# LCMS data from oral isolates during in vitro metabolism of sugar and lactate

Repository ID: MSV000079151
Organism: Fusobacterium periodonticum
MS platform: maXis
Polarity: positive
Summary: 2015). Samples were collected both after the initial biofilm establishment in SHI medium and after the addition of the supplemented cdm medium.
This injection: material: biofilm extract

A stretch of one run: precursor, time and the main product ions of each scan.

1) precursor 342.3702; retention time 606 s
105.034:111 130.063:126 131.085:95 149.135:128 156.174:101 163.079:235 174.009:116 184.209:126 220.962:91 228.231:99 230.250:85 262.928:101 278.221:107 292.944:151 296.213:130 299.122:124 308.071:142 318.228:107 323.257:89 325.210:87 340.197:142 342.374:999

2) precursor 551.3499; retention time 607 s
107.967:740 200.102:777 214.111:531 236.990:937 271.153:617 302.927:567 322.900:642 341.028:580 358.845:567 365.252:604 376.934:604 400.804:567 438.136:555 466.234:802 478.318:654 483.910:580 498.687:740 509.968:617 511.776:999 526.039:814 529.802:728 548.424:642

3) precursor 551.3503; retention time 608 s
104.110:55 130.084:47 135.008:49 136.936:53 142.053:55 184.074:54 222.993:44 230.108:47 259.113:45 273.007:51 331.172:82 332.954:45 368.691:45 425.161:45 426.229:45 464.855:43 481.247:63 499.817:54 527.061:54 539.225:69 548.369:81 551.358:999

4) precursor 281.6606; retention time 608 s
104.105:999 125.002:439 130.029:625 132.905:658 135.079:414 136.937:544 148.984:471 153.862:674 157.066:406 158.045:398 162.946:512 181.159:447 192.965:366 193.951:406 209.040:609 210.976:382 225.957:609 236.081:374 247.121:406 247.236:447 254.999:447 274.882:544

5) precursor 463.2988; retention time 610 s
127.040:106 127.087:130 156.077:108 219.987:96 226.008:100 242.900:96 265.166:93 269.879:98 276.001:96 276.117:111 278.995:89 376.969:100 377.198:130 387.403:104 388.991:115 395.847:113 405.315:108 433.906:100 434.163:108 447.374:106 459.111:104 463.305:999

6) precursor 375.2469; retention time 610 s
165.023:108 173.044:117 207.125:80 252.883:119 257.841:80 271.887:155 275.962:99 280.950:110 282.129:108 295.895:91 305.990:106 310.925:127 311.283:114 313.214:97 326.349:86 331.214:88 332.655:196 335.053:110 335.126:108 335.199:127 347.264:82 375.251:999

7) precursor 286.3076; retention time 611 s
120.979:66 128.062:72 139.113:69 159.110:64 162.931:78 165.128:99 175.119:62 181.097:72 197.968:62 201.161:95 201.947:62 202.168:64 203.180:74 205.150:62 216.919:65 218.973:72 225.168:70 227.183:74 268.299:99 284.161:93 284.327:111 286.309:999

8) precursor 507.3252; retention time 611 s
127.033:49 135.003:47 192.938:50 199.093:47 208.922:49 228.135:50 304.943:57 308.952:54 336.256:63 341.080:58 381.190:61 386.210:52 391.075:50 421.211:79 447.480:61 449.250:52 465.220:55 481.099:50 487.275:127 487.307:50 490.263:58 507.325:999

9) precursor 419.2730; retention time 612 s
128.148:77 171.070:113 187.923:79 213.125:83 261.091:93 267.931:67 277.093:95 281.073:69 293.131:69 294.141:93 304.022:80 321.745:88 325.131:86 338.871:83 339.186:90 341.013:83 350.886:83 363.888:75 369.108:92 380.268:75 394.040:96 419.275:999

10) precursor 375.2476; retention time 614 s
144.887:78 196.917:74 212.942:66 249.942:87 256.867:77 268.880:73 288.921:80 292.832:60 295.200:68 296.196:63 301.204:84 304.157:57 306.258:99 331.213:60 331.884:81 335.924:74 339.189:63 349.906:67 353.145:64 357.064:57 372.288:67 375.252:999

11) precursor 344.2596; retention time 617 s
106.048:149 107.963:49 116.056:50 118.076:52 118.921:64 137.132:45 138.056:56 192.869:45 218.988:58 222.907:45 225.993:70 240.269:75 272.945:47 286.899:52 298.264:75 299.273:49 303.238:59 326.705:45 327.233:205 336.114:48 342.298:45 344.263:999

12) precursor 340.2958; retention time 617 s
130.065:983 131.069:322 132.063:119 142.980:164 163.071:128 214.088:141 257.106:144 257.247:130 276.120:94 286.309:121 289.023:132 293.196:150 295.193:116 297.139:103 302.951:107 302.982:125 316.172:132 317.093:105 317.667:121 320.130:144 327.227:96 340.298:999

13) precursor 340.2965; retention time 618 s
97.100:153 130.065:999 131.075:101 136.929:104 140.924:108 194.875:110 202.953:142 229.106:106 232.912:112 254.928:125 267.934:91 270.867:108 285.162:82 286.302:104 301.176:106 303.911:99 311.195:119 312.277:104 313.192:99 315.942:121 323.207:110 340.301:606

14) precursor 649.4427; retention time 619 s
154.015:178 176.906:195 211.053:240 220.931:175 263.929:178 265.918:175 280.260:208 327.230:282 343.211:191 345.242:172 347.249:269 378.984:188 403.930:169 425.806:217 497.825:211 530.223:175 540.011:172 558.875:253 592.562:178 630.747:201 647.319:195 649.452:999

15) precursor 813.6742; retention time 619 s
184.075:999 330.880:114 366.939:150 417.904:116 437.911:112 459.831:85 474.859:81 491.275:94 504.177:137 508.566:101 510.287:99 512.299:112 632.888:116 640.008:101 652.474:87 705.574:99 723.866:107 729.827:103 770.035:81 803.025:121 811.646:92 813.674:240

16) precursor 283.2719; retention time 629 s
97.061:61 135.079:42 167.144:69 169.194:46 185.096:43 191.178:53 203.980:43 229.936:44 240.268:999 241.272:324 242.277:44 242.976:44 244.973:53 247.249:40 265.257:67 267.267:53 268.175:46 268.296:66 281.291:43 283.275:44

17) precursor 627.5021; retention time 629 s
107.965:76 134.061:67 226.182:58 237.125:58 259.130:76 318.928:74 323.268:222 324.272:85 325.217:208 325.257:62 327.229:999 327.371:80 328.230:294 330.229:75 343.222:70 370.068:67 502.789:72 539.165:60 542.016:112 561.009:62 601.285:71 624.039:130

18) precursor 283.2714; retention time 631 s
105.077:138 119.082:79 134.880:109 141.944:115 160.991:85 166.939:93 169.103:109 173.083:97 175.108:99 188.964:99 219.955:105 229.215:81 240.268:999 241.272:296 242.283:99 245.918:83 260.889:97 262.921:87 267.176:89 268.130:79 278.982:126 279.953:83

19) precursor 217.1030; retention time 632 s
97.989:84 120.070:105 128.985:68 146.994:59 174.995:83 181.119:123 185.066:99 188.920:95 195.039:94 203.969:44 206.035:64 214.983:77 215.120:73 217.104:999

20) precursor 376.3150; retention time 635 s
140.030:90 142.162:80 150.101:101 197.090:115 202.899:109 244.002:90 252.042:103 271.149:88 288.104:140 297.228:99 298.922:80 309.218:86 316.236:111 323.086:92 328.950:101 330.993:127 337.985:107 345.091:103 346.234:70 352.214:80 357.278:97 376.318:999

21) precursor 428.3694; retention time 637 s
111.112:82 162.921:76 174.910:62 287.138:62 288.756:71 288.969:97 313.210:72 324.733:83 348.207:98 360.015:87 362.193:89 369.303:151 370.302:100 396.790:105 397.163:72 401.685:83 405.411:72 407.197:69 425.810:73 426.313:89 426.809:78 428.374:999

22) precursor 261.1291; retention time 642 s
190.964:77 197.971:61 203.137:72 209.043:78 222.177:65 234.934:49 256.960:35 259.276:72 261.131:999

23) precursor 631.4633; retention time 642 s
116.052:78 256.131:73 288.722:57 305.193:60 311.125:62 327.230:999 328.234:248 329.252:123 331.232:62 337.100:74 349.173:78 380.819:77 418.805:76 421.195:81 434.868:62 435.317:66 456.900:81 463.312:80 466.733:90 467.864:80 510.980:60 518.892:60

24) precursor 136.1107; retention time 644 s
106.063:170 107.071:90 120.081:307 121.088:532 122.091:103 122.913:73 122.986:48 129.975:106 134.093:263 136.112:999

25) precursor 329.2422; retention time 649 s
123.120:111 140.110:134 159.942:134 189.120:118 194.964:116 215.187:150 216.184:134 244.964:120 253.919:153 258.263:157 262.937:99 271.228:127 277.959:160 279.141:118 284.930:113 286.308:331 287.324:266 297.290:164 303.013:113 327.231:569 327.274:113 329.244:999

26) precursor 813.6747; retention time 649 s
184.072:999 184.885:83 185.072:75 206.012:98 301.294:72 357.199:66 366.943:90 376.312:66 429.844:80 450.795:80 490.235:75 511.335:96 529.861:88 583.292:66 638.841:78 644.017:69 676.814:96 696.716:74 795.694:90 810.561:93 810.606:98 811.661:146

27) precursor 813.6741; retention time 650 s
104.102:96 184.073:999 185.078:216 241.986:89 264.258:87 270.979:91 287.958:107 376.335:100 392.867:118 421.211:91 475.037:78 517.922:128 560.957:102 636.750:94 691.740:96 700.930:80 722.855:109 764.676:104 767.767:80 801.369:94 806.943:89 811.679:118

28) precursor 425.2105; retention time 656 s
116.961:56 129.021:51 162.949:47 166.941:54 181.969:59 220.933:55 239.057:53 277.143:49 297.170:67 313.207:52 314.197:47 331.243:56 333.921:57 349.214:58 360.423:45 384.206:50 386.276:50 387.298:61 390.009:58 411.877:48 422.327:45 425.215:999

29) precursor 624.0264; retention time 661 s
204.973:45 393.968:113 413.977:52 415.976:71 455.986:58 475.992:41 477.986:86 540.008:97 558.019:63 622.028:999 624.029:48

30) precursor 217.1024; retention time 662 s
114.967:146 131.087:105 133.976:131 151.002:77 160.106:95 162.982:119 181.081:65 183.114:123 194.944:121 194.992:105 202.961:146 205.088:101 209.086:77 217.104:999

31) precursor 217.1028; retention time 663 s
100.986:88 129.977:75 130.868:62 135.927:66 156.986:64 172.020:72 175.113:81 202.143:42 217.104:999

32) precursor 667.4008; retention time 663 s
114.090:131 144.024:122 173.023:141 229.197:126 360.151:118 360.295:107 362.921:111 417.917:120 423.292:122 431.013:124 448.336:122 449.338:107 464.315:165 465.212:105 466.328:999 466.419:129 467.331:307 468.322:109 473.815:126 475.224:120 557.052:126 574.797:107

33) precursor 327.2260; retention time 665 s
111.117:117 121.099:117 127.112:177 146.994:150 180.902:110 187.111:115 189.057:100 208.862:142 212.977:130 213.137:112 224.071:164 233.073:105 280.943:102 284.236:130 285.271:127 286.312:528 291.111:107 300.138:130 303.866:110 325.214:132 325.268:117 327.229:999

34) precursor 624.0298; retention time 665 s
393.974:46 455.984:83 475.995:57 477.988:71 540.008:119 558.013:81 622.029:999

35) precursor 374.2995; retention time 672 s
122.915:36 130.069:65 159.113:34 195.879:32 212.236:117 227.141:45 253.855:32 255.242:109 256.934:44 312.264:76 313.954:38 317.180:97 317.994:47 318.185:33 332.203:32 348.994:35 351.005:38 351.091:38 353.160:38 361.152:36 372.772:38 374.304:999

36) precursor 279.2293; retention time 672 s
95.086:336 96.097:130 109.101:218 111.117:113 120.087:115 121.101:113 137.134:122 146.105:119 151.114:117 159.118:138 163.144:146 165.128:119 179.142:122 181.120:122 183.141:126 189.035:119 195.136:117 195.893:115 223.162:113 226.116:165 275.169:115 279.232:999

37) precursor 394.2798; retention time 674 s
149.030:146 161.089:141 230.219:141 242.286:139 267.166:724 268.168:185 285.174:787 286.174:336 297.152:161 303.183:999 304.126:144 304.186:331 305.217:166 313.169:336 314.165:141 327.212:154 330.992:151 331.177:470 353.160:256 372.772:185 392.333:161 394.285:643

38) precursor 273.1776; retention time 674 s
128.155:103 138.946:117 147.116:121 158.957:205 159.075:121 169.095:97 170.137:97 176.118:123 195.178:109 197.129:123 212.216:163 213.218:100 217.101:102 230.218:460 233.079:105 234.884:133 248.148:129 248.233:113 260.140:117 267.169:123 271.316:102 273.180:999

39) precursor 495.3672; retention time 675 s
140.896:189 150.125:201 165.057:210 166.030:225 229.216:283 242.138:177 246.115:192 257.197:298 267.163:697 272.212:207 275.202:335 284.208:198 285.172:654 286.176:201 303.180:999 363.291:195 371.300:609 371.801:302 372.300:338 376.177:213 380.307:216 495.373:518

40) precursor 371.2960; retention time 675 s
105.069:242 107.973:234 120.977:303 144.998:272 146.974:234 157.058:255 159.975:255 184.074:242 191.002:251 201.026:285 212.236:999 230.966:234 243.922:242 253.009:329 267.167:242 285.171:437 303.189:294 305.144:376 321.185:242 323.152:255 338.995:260 369.253:380

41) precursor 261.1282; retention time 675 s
149.127:74 179.038:104 179.945:91 189.166:84 197.067:79 209.014:86 220.170:65 245.145:109 258.945:45 259.069:45 259.098:81 259.292:161 261.131:999

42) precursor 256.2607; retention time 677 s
103.055:47 117.105:28 129.067:44 130.070:44 130.118:54 130.884:37 169.924:46 178.995:27 179.974:50 180.883:43 186.137:41 200.928:46 214.919:35 214.983:48 232.930:36 239.149:36 241.107:33 254.182:25 254.226:30 256.262:999

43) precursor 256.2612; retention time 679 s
135.959:43 143.082:34 149.044:54 163.043:34 163.144:28 172.171:36 184.909:39 184.993:44 198.223:57 201.120:40 211.959:45 212.942:19 222.091:41 238.242:28 239.935:21 250.937:31 253.117:52 256.263:999

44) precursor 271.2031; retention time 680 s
107.074:127 128.060:115 141.068:188 145.101:442 146.104:244 154.077:121 155.086:425 156.092:188 157.104:396 169.106:369 171.117:213 172.120:127 185.131:317 203.083:123 213.162:204 229.214:125 229.990:127 238.943:121 248.898:123 253.130:115 269.226:181 271.205:999

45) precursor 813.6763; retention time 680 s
125.002:66 134.998:112 146.979:82 184.073:999 185.075:84 243.953:60 302.227:75 357.271:69 359.879:65 418.206:69 434.897:74 450.233:70 523.477:63 541.224:68 549.539:66 567.140:89 637.373:66 658.773:61 731.889:70 745.498:80 811.680:83 813.681:326

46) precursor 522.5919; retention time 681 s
104.108:622 184.068:999 189.049:591 211.073:571 257.190:500 279.890:642 288.922:500 298.929:530 365.785:500 367.878:459 383.980:520 403.483:591 411.962:561 419.807:591 437.749:520 447.960:591 469.294:601 480.165:581 484.164:489 489.138:500 490.037:540 498.821:510

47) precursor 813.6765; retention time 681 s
104.108:79 125.000:76 161.957:59 166.068:77 184.073:999 185.078:185 186.082:86 226.949:72 243.942:73 374.292:65 401.279:65 523.308:65 531.118:75 566.856:76 589.190:82 644.017:61 750.522:61 780.770:70 795.683:70 802.490:61 810.601:140 813.686:328

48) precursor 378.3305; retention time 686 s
183.103:89 209.924:81 219.881:92 219.928:109 221.110:98 221.910:51 226.952:58 230.192:100 250.186:100 276.891:113 291.886:98 303.204:89 311.979:62 312.907:121 317.958:77 318.853:90 325.210:104 333.201:94 336.881:72 337.206:51 339.197:96 378.330:999

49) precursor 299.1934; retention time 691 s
96.087:79 121.103:69 122.106:141 150.135:70 169.062:81 177.049:69 181.158:72 201.089:88 204.936:56 217.071:69 228.098:74 237.222:72 238.226:132 241.154:55 250.934:59 256.238:123 258.276:63 259.117:81 261.133:85 275.254:55 293.189:92 299.196:999

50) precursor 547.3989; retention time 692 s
163.149:59 181.159:78 187.034:61 258.106:64 264.282:64 284.292:60 290.191:66 293.179:440 294.183:80 295.163:90 310.045:62 311.189:999 312.193:317 312.239:66 329.197:364 330.203:74 399.172:74 403.298:72 429.922:77 461.271:70 492.802:62 545.395:70

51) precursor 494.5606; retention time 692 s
135.003:119 161.102:127 198.907:110 215.184:94 221.877:96 229.103:125 231.099:110 270.308:127 281.293:90 293.176:102 311.177:92 311.367:123 365.758:117 436.284:108 455.497:106 456.130:96 457.355:96 466.302:94 491.253:133 492.264:104 492.548:98 494.564:999

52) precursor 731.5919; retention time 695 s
138.085:116 184.074:999 185.080:197 226.961:131 256.052:131 267.114:114 288.198:107 299.198:118 313.214:135 409.808:105 464.358:118 478.325:118 554.795:107 589.554:165 590.561:174 591.575:201 592.574:193 638.369:129 644.912:118 669.513:109 729.424:148 731.601:427

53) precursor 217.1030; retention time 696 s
97.010:84 101.951:95 133.031:105 171.151:74 172.916:93 172.981:41 174.992:67 190.126:65 194.989:65 199.062:77 209.046:100 209.080:110 215.158:58 217.104:999

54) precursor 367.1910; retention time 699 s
98.974:108 128.008:142 155.034:100 165.018:193 171.112:120 183.033:114 184.076:203 188.141:106 192.042:122 219.064:106 229.927:106 259.090:102 264.268:114 299.190:140 309.134:114 309.216:114 319.187:112 327.233:114 331.250:116 346.701:106 365.137:401 367.195:999

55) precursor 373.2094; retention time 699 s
136.929:104 150.135:77 175.946:112 176.152:126 203.180:98 233.915:106 239.134:82 268.211:128 268.257:100 269.294:104 311.188:122 313.182:112 316.958:106 326.284:100 327.284:112 330.243:96 335.264:116 350.193:71 352.932:104 355.314:75 371.248:82 373.209:999

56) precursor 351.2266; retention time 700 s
119.034:91 125.000:72 143.998:62 160.093:74 184.072:120 185.077:87 187.152:89 196.127:74 214.039:86 215.088:72 230.990:58 234.092:58 236.972:62 285.915:74 301.940:72 309.221:306 310.219:77 311.241:70 331.199:71 331.301:60 349.183:122 351.227:999

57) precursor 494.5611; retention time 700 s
151.049:99 174.085:118 184.071:76 189.166:73 230.887:96 240.033:105 250.896:65 281.878:71 324.884:71 326.932:60 367.209:128 381.771:88 395.333:104 412.887:70 433.288:70 435.163:73 452.326:83 469.156:68 475.163:83 475.324:78 492.547:92 494.564:999

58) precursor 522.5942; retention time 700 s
107.967:149 235.950:105 271.330:85 277.209:100 290.941:120 295.183:96 297.983:107 324.203:81 325.972:98 340.217:109 344.880:83 367.206:107 371.843:124 388.815:92 409.002:94 430.129:96 435.175:100 458.173:90 463.308:87 480.846:85 497.102:130 522.592:999

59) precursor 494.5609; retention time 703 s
158.967:100 193.082:98 220.939:93 245.067:102 246.918:104 295.967:116 324.898:69 334.296:91 369.946:85 389.200:122 410.291:82 415.244:84 417.006:89 420.015:76 447.825:78 448.208:124 452.004:78 464.195:116 469.174:91 479.320:74 490.200:124 494.564:999

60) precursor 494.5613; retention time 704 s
162.015:44 198.958:81 226.134:43 270.318:49 270.923:43 312.197:44 316.944:67 322.932:85 333.867:61 375.190:60 381.877:53 384.986:80 435.072:67 435.865:49 438.891:49 442.187:40 458.020:53 468.006:51 471.008:60 475.806:43 492.268:45 494.565:999

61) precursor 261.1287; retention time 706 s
101.949:71 136.076:58 152.891:129 154.930:63 162.944:95 175.055:90 199.112:127 199.987:82 203.143:80 209.094:105 211.073:88 220.927:63 236.149:68 251.101:71 257.097:82 258.945:66 259.201:63 259.284:49 261.132:999

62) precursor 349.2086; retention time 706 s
141.016:75 161.137:130 184.066:75 186.898:73 288.235:90 299.283:120 305.203:86 308.264:96 309.220:999 310.220:192 311.223:71 325.214:112 327.236:149 328.227:100 331.217:104 346.130:59 347.164:80 347.216:57 347.305:67 349.209:940

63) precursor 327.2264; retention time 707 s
119.032:78 130.061:95 145.084:85 157.018:91 162.106:113 171.918:76 175.954:93 186.137:76 217.867:102 219.158:80 247.168:80 284.299:98 287.310:81 301.159:76 303.183:95 312.235:75 313.154:105 325.164:75 325.207:81 325.243:83 325.268:88 327.229:999
